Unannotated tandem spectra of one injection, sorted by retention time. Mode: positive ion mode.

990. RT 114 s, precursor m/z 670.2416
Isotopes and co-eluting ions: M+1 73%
66.830:71
69.479:71
79.323:74
81.556:84
104.169:76
123.509:88
141.802:88
212.201:79
402.811:100

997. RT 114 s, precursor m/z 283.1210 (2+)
223.064:59
225.043:100
227.022:12
285.009:2
301.059:12

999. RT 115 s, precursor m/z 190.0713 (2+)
149.045:11
151.024:2
167.055:100
169.035:23

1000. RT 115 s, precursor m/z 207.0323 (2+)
75.639:3
85.360:3
85.550:3
87.640:3
89.266:3
92.161:3
94.787:3
123.349:3
144.515:3
167.056:15
225.043:100
227.022:16

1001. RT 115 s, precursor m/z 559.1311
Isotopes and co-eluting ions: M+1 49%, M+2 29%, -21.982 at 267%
91.058:8
95.106:3
183.044:3
225.062:4
432.074:4
559.131:100

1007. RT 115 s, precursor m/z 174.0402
86.904:16
144.088:20
157.087:18
169.035:100

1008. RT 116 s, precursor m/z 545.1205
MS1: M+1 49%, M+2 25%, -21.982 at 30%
57.988:42
117.961:49
144.006:57
287.769:52
318.711:62
342.243:48
469.069:78
485.101:100

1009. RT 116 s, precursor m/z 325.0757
60.970:12
145.005:16
261.886:13
267.723:14
285.009:31
302.060:100

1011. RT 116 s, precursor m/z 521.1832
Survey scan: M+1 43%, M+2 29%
59.061:100
73.047:4
83.898:3
91.058:17
167.055:21
169.052:4
182.930:4
225.043:7
252.763:4
273.334:4
299.062:23
300.063:14
301.059:26
326.885:3
346.974:10
361.025:4

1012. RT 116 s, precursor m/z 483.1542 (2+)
50.934:22
65.246:23
80.394:21
91.058:43
93.917:23
123.841:30
139.361:22
182.505:24
191.078:22
223.064:57
224.066:40
225.061:71
227.041:41
300.062:49
301.059:52
302.060:100
307.865:22
318.363:26
345.973:32
358.066:32
435.639:25
494.985:24

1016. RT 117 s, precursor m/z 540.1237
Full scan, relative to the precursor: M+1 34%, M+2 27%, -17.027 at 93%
73.048:23
91.058:100
167.055:12
223.063:14
224.064:11
225.042:17
225.062:9
225.788:7
240.959:7
285.009:12
286.010:15
287.007:15
299.060:14
300.062:10
355.065:7
356.069:18
357.071:11
358.067:28
400.984:9
418.994:51
439.180:8
489.054:12

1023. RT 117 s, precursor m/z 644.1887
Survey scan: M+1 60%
62.079:62
65.936:69
91.058:100
136.166:76
331.293:94
355.066:94
366.421:90
483.928:86

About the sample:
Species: Homo sapiens
Acquired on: Thermo Scientific Q Exactive Orbitrap
Treatment: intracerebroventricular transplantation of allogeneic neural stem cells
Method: lipidomics positive mode
Material: cerebrospinal fluid
Clinical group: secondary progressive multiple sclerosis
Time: run-in end (before transplantation)
Sample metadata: time group: REND
Dataset: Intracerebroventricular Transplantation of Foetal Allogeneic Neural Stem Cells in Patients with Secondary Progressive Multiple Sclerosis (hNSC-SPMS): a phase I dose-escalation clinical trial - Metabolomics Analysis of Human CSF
